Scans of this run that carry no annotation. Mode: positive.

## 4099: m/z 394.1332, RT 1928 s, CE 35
major (over 33%): 214.0385; 232.0182
moderate (8 to 33%): 376.2182; 167.9956; 247.1577; 151.0899
minor (up to 8%): 358.2805; 143.0400; 166.8889; 328.2707; 369.2533; 235.0158; 384.6575; 350.3642

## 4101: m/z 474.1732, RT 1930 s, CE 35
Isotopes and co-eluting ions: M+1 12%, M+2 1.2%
major (over 33%): 327.1285
moderate (8 to 33%): 345.2155; 456.1901

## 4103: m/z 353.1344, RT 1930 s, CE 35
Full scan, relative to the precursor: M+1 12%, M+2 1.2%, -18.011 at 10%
major (over 33%): 335.1780
moderate (8 to 33%): 336.1386; 224.1250

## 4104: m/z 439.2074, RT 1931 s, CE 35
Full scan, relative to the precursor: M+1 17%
major (over 33%): 249.0844
moderate (8 to 33%): 250.1223

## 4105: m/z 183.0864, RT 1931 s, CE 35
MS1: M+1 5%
major (over 33%): 164.9995; 146.9747
moderate (8 to 33%): 141.8265; 128.9661
minor (up to 8%): 110.9736

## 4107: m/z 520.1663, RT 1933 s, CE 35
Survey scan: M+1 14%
major (over 33%): 320.9562; 338.9440; 309.0206
moderate (8 to 33%): 323.0113; 484.2975; 502.0637; 165.0256; 485.0258; 502.7709; 162.8582
minor (up to 8%): 340.7314; 310.0564; 159.0516; 344.2953; 501.3080; 302.7335; 286.9702

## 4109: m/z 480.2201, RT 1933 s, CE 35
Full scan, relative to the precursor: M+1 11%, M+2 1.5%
major (over 33%): 395.1963; 377.3168
moderate (8 to 33%): 248.2182
minor (up to 8%): 462.3281; 333.1565

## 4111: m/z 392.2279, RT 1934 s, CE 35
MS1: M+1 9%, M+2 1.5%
major (over 33%): 374.2230; 148.9907; 166.9789
moderate (8 to 33%): 149.9806; 234.2199; 279.0430; 212.0908; 279.8416; 139.1766
minor (up to 8%): 260.3173; 346.0759; 365.6815; 326.1179; 285.9973; 158.9288; 384.0644; 354.0273; 254.3109; 230.1584; 347.0704; 187.0136; 168.0976

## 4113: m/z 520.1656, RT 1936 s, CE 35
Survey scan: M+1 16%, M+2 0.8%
major (over 33%): 320.9631; 338.8582; 484.7951; 308.8865
moderate (8 to 33%): 320.2642; 164.9883; 323.0674; 502.3735; 146.9436; 356.1702; 162.9775; 302.9092
minor (up to 8%): 508.5070; 388.4393; 476.2896; 326.8578; 346.2559; 414.1183; 511.0367; 474.3250

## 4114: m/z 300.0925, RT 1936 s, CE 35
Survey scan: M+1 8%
major (over 33%): 135.9357
minor (up to 8%): 164.9094

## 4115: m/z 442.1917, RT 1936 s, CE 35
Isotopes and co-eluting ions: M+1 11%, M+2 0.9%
major (over 33%): 338.8746; 320.8344
minor (up to 8%): 424.4695; 249.2804; 423.8151; 368.1447; 292.9385; 387.0675; 371.0055

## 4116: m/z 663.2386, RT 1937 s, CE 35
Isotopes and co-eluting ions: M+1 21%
major (over 33%): 525.3124
moderate (8 to 33%): 526.3276; 249.2358
minor (up to 8%): 495.3160; 305.2274

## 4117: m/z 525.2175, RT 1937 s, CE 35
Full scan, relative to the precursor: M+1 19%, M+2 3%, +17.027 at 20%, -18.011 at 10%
major (over 33%): 349.2141; 507.3455
moderate (8 to 33%): 375.2141; 396.2634
minor (up to 8%): 450.0618; 392.4423; 345.2924; 461.0933; 451.4859

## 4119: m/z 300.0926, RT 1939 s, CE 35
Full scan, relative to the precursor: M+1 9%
major (over 33%): 135.9121
minor (up to 8%): 165.0210

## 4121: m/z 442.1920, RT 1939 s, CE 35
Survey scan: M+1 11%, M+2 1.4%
major (over 33%): 338.9370
moderate (8 to 33%): 321.0070; 320.2881
minor (up to 8%): 424.2363; 373.9778

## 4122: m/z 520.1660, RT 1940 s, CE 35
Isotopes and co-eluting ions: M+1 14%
major (over 33%): 320.9274; 338.8992; 308.9617; 502.2401
moderate (8 to 33%): 503.0302; 320.2994; 162.8406; 323.3057; 344.1345; 327.0043; 164.9984; 356.1364; 147.0185; 359.6998; 420.7668; 305.1508; 446.1221
minor (up to 8%): 511.4492; 254.1636; 303.0643; 158.8282; 492.3378

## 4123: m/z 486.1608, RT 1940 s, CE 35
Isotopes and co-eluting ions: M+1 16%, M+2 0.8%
major (over 33%): 354.2534

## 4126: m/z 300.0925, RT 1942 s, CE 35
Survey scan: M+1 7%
major (over 33%): 135.9525
minor (up to 8%): 164.9787

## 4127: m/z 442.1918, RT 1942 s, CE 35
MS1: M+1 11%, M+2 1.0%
major (over 33%): 338.9660; 320.8199
minor (up to 8%): 162.9645; 424.3330; 373.9191

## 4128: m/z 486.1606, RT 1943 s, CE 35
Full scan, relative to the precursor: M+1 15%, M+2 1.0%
major (over 33%): 354.1262
minor (up to 8%): 192.0999

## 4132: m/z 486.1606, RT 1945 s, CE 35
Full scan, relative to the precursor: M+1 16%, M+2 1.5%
major (over 33%): 354.1736

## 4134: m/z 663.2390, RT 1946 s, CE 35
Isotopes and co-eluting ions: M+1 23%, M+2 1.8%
major (over 33%): 525.3049
moderate (8 to 33%): 249.1817; 526.3609
minor (up to 8%): 495.3881; 305.2812

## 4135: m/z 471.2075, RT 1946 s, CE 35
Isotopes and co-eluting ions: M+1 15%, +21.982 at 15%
major (over 33%): 453.1828; 452.3046; 462.4191; 425.9463; 271.1992
moderate (8 to 33%): 338.2871; 320.7716; 322.2268; 348.0872; 330.1973; 319.9765; 291.1346; 338.9812; 395.8323; 161.0044; 388.4663; 454.4887; 398.9803; 372.3762; 280.2467

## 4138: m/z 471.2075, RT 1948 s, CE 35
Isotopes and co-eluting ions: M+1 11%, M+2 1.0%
major (over 33%): 453.1865
moderate (8 to 33%): 392.4451; 390.6837; 320.9023; 337.2875; 436.3425; 435.2290; 381.1205; 454.2960
minor (up to 8%): 245.3044; 449.9337; 462.9404; 364.3414; 385.1349; 309.2659; 291.0666; 241.1078; 268.0510; 299.1213; 267.0820

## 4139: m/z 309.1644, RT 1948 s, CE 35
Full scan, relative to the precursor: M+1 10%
major (over 33%): 243.1963; 215.1639
moderate (8 to 33%): 264.1037
minor (up to 8%): 291.0513

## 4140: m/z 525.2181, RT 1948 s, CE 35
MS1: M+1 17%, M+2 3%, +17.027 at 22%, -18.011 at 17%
major (over 33%): 349.2261; 507.2979
moderate (8 to 33%): 345.1068; 247.9284
minor (up to 8%): 311.3170; 411.1334; 245.1772; 481.4426; 250.2834; 476.4620; 450.1805; 203.1951; 310.2103; 516.7047; 332.9984

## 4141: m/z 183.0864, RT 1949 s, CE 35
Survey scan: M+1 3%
major (over 33%): 165.0166; 146.9200
moderate (8 to 33%): 141.8130; 128.9763
minor (up to 8%): 68.9283

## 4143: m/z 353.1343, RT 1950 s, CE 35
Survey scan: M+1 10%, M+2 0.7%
major (over 33%): 335.1511
moderate (8 to 33%): 336.1999; 224.0749

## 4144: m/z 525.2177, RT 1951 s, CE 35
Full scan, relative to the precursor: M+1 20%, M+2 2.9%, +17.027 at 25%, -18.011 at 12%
major (over 33%): 349.1800; 507.2344
moderate (8 to 33%): 363.2193; 345.2743
minor (up to 8%): 479.8870; 266.9177; 378.4240; 279.9532; 380.9883; 246.0365; 326.2281; 481.0019; 510.3215; 395.8433; 266.1543; 411.0980

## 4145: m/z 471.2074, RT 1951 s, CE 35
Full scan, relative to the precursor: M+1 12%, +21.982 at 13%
major (over 33%): 453.0208
moderate (8 to 33%): 245.2488; 378.3961; 436.0265; 343.3748; 355.1895; 331.4081; 395.0313; 217.0255; 338.8840
minor (up to 8%): 433.1005; 249.7622; 413.4085; 444.5088; 350.8350; 405.0632; 440.8423; 454.2729; 162.8531; 295.2102

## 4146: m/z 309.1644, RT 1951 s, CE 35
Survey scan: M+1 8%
major (over 33%): 243.1242; 215.1795
moderate (8 to 33%): 264.1621
minor (up to 8%): 291.1952

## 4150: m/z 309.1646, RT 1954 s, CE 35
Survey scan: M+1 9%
major (over 33%): 243.1097; 215.1559
moderate (8 to 33%): 264.1461
minor (up to 8%): 291.0794

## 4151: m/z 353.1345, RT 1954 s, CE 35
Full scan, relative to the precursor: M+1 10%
major (over 33%): 335.1262
moderate (8 to 33%): 224.1209; 336.1813

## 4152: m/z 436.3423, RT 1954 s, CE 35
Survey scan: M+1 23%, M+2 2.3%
major (over 33%): 391.0851
moderate (8 to 33%): 418.3361
minor (up to 8%): 148.9727

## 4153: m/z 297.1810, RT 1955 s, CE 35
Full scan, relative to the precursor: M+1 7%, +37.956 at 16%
major (over 33%): 239.1248
moderate (8 to 33%): 168.0467
minor (up to 8%): 280.1992; 279.1588; 109.8997; 222.1325

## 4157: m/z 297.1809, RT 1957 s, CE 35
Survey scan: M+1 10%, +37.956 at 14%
major (over 33%): 239.1191
moderate (8 to 33%): 168.0748
minor (up to 8%): 280.2759; 109.9937; 279.2082; 222.1746

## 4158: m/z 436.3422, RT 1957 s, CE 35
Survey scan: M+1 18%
major (over 33%): 391.0519
moderate (8 to 33%): 418.3113
minor (up to 8%): 428.0087

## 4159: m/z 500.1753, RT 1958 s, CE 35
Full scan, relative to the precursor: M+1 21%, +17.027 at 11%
major (over 33%): 482.1930; 359.2002; 451.9164
moderate (8 to 33%): 481.2527
minor (up to 8%): 446.3319; 371.1541; 402.2574; 285.1842; 354.2040; 250.1658; 428.4395; 320.2685; 191.0539; 410.4775

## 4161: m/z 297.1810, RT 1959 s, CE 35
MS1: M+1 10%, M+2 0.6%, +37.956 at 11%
major (over 33%): 239.0863
moderate (8 to 33%): 168.0112
minor (up to 8%): 280.1885; 110.0056; 279.0837; 222.1368

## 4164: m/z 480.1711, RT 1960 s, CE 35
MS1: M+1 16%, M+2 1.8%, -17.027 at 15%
major (over 33%): 462.2542; 395.2560; 471.4984; 300.7743; 463.3500; 415.3766; 377.2167
moderate (8 to 33%): 341.3351; 458.4163; 277.1484; 405.2994; 399.0678; 470.8055; 351.2165

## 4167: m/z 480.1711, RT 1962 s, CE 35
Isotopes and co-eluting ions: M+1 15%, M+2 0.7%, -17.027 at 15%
major (over 33%): 462.2613; 395.2060; 351.3472
moderate (8 to 33%): 383.2737; 462.9838; 318.3429; 415.1051; 303.3537; 300.3255; 317.6791; 330.9832; 434.2705; 460.9966; 423.1024; 357.2568; 333.3673; 448.4502; 436.3843; 417.4055; 416.3585; 391.1251; 237.1551

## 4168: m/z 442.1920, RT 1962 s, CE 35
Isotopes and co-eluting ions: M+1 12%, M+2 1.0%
major (over 33%): 339.0310
moderate (8 to 33%): 320.9536; 424.1015
minor (up to 8%): 326.1886; 262.3018; 388.6709; 337.8076; 319.6909; 414.2762; 356.1819; 211.2452

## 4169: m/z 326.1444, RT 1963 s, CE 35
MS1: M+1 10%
major (over 33%): 290.9230; 269.2385
moderate (8 to 33%): 308.1162; 230.9492; 273.0977; 268.1603
minor (up to 8%): 249.0778; 270.2718

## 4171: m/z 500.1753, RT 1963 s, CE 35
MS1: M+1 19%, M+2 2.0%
major (over 33%): 482.1537
moderate (8 to 33%): 464.2365; 451.8035; 426.7490
minor (up to 8%): 438.3333; 454.5139; 461.2192; 467.0782

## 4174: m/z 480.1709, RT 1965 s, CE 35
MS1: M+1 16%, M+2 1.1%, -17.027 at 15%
major (over 33%): 462.2230; 463.0806; 405.2993; 395.1243; 427.0940
moderate (8 to 33%): 238.2681; 415.3169; 278.8837; 287.3248; 310.0160; 300.8183; 235.1836; 299.1640; 313.1865; 314.9434; 456.7339; 470.4615; 346.9840; 448.8061; 382.2503; 286.3535; 349.8713

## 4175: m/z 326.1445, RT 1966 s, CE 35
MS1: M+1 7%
major (over 33%): 291.0832; 269.1818
moderate (8 to 33%): 308.0978; 230.9927; 273.0620; 268.1409; 249.1252
minor (up to 8%): 270.2701

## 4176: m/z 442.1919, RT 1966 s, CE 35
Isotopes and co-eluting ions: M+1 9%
major (over 33%): 338.9537
moderate (8 to 33%): 424.2603; 326.2596; 231.2878; 321.1832; 327.3315; 329.1617; 328.1602
minor (up to 8%): 411.6994; 406.4976; 430.2290; 371.3307; 368.2036; 261.0893; 370.3423; 343.9780; 172.2138; 125.1612; 420.9037; 337.3582; 183.1964

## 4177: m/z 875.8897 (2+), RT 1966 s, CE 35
major (over 33%): 858.1885; 1150.6794; 601.1467; 607.4755; 1126.4150; 921.6542; 1144.5546; 1273.3805; 478.4003; 502.1863
moderate (8 to 33%): 1151.6133; 1127.3940; 702.3418; 1045.5559; 1132.6046; 1133.6903; 706.4824; 1274.2546; 819.4865; 1049.6290; 1249.8192; 859.0847

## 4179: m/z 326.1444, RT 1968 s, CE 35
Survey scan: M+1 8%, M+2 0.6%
major (over 33%): 291.0256
moderate (8 to 33%): 269.1437; 308.1392; 230.9706; 272.9075; 290.2893; 248.8782
minor (up to 8%): 268.1689

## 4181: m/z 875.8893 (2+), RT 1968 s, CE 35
major (over 33%): 1150.5723; 857.9262; 601.2156; 1126.4366; 1273.4943; 1144.4180
moderate (8 to 33%): 478.3205; 502.0840; 1132.6052; 921.6578; 607.4760; 1049.9324; 807.6905; 589.3484; 821.1398; 1256.6552; 702.2267; 857.3005; 1027.1370; 903.6411; 1099.5781; 944.4228

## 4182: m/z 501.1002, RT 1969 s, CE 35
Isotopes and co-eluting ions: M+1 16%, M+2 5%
major (over 33%): 482.2774; 483.1868; 339.1136
moderate (8 to 33%): 305.1957; 465.3738; 483.8895
minor (up to 8%): 464.2491; 457.2903; 473.5040; 434.9614; 492.7293; 333.1633; 471.9278; 413.2379

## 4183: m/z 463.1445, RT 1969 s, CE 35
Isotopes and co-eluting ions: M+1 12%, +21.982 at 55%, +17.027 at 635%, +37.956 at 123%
major (over 33%): 444.9395
moderate (8 to 33%): 447.8523; 301.0818; 419.2363; 332.3281; 343.2251; 350.1457; 334.3063; 400.8069; 288.3195; 330.3741; 314.8826; 373.3471; 378.3532; 348.1242; 447.1368; 198.9716; 187.0636

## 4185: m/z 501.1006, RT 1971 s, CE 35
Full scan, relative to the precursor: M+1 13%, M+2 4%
major (over 33%): 482.2971; 483.3779
moderate (8 to 33%): 339.3261; 305.2425; 464.1718; 457.4486; 234.1077
minor (up to 8%): 333.2816; 338.6860; 465.4082; 349.2786; 196.8712; 394.4233; 413.0732; 313.7845; 439.2668; 414.7578; 385.9077; 492.2284; 443.8990

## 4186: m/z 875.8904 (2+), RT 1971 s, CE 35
major (over 33%): 1150.6066; 1126.4159; 921.5125; 1273.4139; 601.3020; 478.3289; 607.4370; 857.6839
moderate (8 to 33%): 807.4902; 1144.4642; 502.2599; 903.4009; 1067.2891; 1132.5200; 810.4095; 1045.5345; 831.3285; 1249.7378; 829.6115; 859.0578; 802.0181; 801.3409

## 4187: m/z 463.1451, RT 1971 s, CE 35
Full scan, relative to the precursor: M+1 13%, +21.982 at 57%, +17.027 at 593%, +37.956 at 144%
major (over 33%): 445.2141
moderate (8 to 33%): 301.2150; 316.2804; 247.0746; 403.2481; 315.3005; 417.4704; 287.2763; 419.3441; 427.1748; 324.0033; 453.9017
minor (up to 8%): 283.3531; 199.7660; 147.1525; 300.3683; 357.4290; 332.1781; 338.6841

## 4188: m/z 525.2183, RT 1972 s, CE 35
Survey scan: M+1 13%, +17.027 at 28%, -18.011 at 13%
major (over 33%): 507.2847; 344.9374; 363.3149
moderate (8 to 33%): 327.1187; 453.5261; 273.1487; 489.1010; 449.9467; 479.2870; 461.2961; 336.2470; 396.0590
minor (up to 8%): 378.1078; 452.4377; 201.0108; 256.1108; 423.0287; 255.1439

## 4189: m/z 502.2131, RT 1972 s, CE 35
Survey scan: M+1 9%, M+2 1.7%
major (over 33%): 269.1220; 322.9135; 484.3828; 206.9765; 340.3034; 305.1471; 483.3973
moderate (8 to 33%): 457.4383; 440.3489; 493.3545; 439.3833; 179.8716; 234.2215; 379.1296; 335.3106; 458.4825; 485.4014; 465.5610; 315.8662; 275.1610; 287.1885; 467.4846

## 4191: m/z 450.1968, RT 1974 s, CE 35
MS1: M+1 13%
major (over 33%): 234.9459; 217.1270; 145.0291; 432.4652; 300.9013; 294.9106; 252.7818; 265.0487
moderate (8 to 33%): 270.7312; 431.4050; 414.3237; 204.8264; 247.1396; 259.0161; 433.2252; 396.3796; 377.8120; 229.1872; 163.0678; 328.6873; 288.1298
minor (up to 8%): 302.3728

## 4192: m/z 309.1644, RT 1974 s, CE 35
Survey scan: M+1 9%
major (over 33%): 243.2353; 215.0863
moderate (8 to 33%): 264.1150
minor (up to 8%): 291.1721

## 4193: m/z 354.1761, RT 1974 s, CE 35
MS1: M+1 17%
major (over 33%): 336.1795; 337.2704
moderate (8 to 33%): 313.2783; 192.0791; 345.1450; 283.8549; 326.7942; 331.0763
minor (up to 8%): 326.1119; 273.0095; 318.1644; 332.8620; 263.8189; 129.0833; 146.0831; 143.9598; 174.0597; 318.8992; 152.0580; 184.9772; 345.8459; 104.1026

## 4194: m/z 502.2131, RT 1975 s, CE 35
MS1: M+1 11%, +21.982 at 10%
major (over 33%): 269.1400; 207.1228; 484.1173
moderate (8 to 33%): 340.0165; 485.0724; 306.3773; 322.7764; 334.1895; 372.9727; 457.0816; 458.2570; 335.1782; 372.2437; 466.1407; 476.3931; 386.4337; 411.2349
minor (up to 8%): 351.1115

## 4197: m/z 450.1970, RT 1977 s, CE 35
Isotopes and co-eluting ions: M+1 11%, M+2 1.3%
major (over 33%): 217.0015; 235.0388; 145.0464; 300.9512; 432.2949
moderate (8 to 33%): 247.0141; 270.7616; 295.0535; 162.8134; 265.0023; 252.7587; 204.9965; 441.3619; 432.9461; 258.9383; 321.3190
minor (up to 8%): 237.1774; 413.1490; 318.2226; 175.0956; 347.3687; 360.2481

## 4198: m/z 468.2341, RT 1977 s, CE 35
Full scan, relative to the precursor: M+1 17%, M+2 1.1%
major (over 33%): 260.1299
moderate (8 to 33%): 422.3097

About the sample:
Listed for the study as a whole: Petroselinum crispum, blank sample
Acquired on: LTQ-FT (Thermo Fisher Scientific)
Sample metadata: treatment: cultivation shelf grown, 34S labeled; tissue: root; organism: Petroselinum crispum; cultivar: Paramount
Data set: LC-MS analysis of parsley
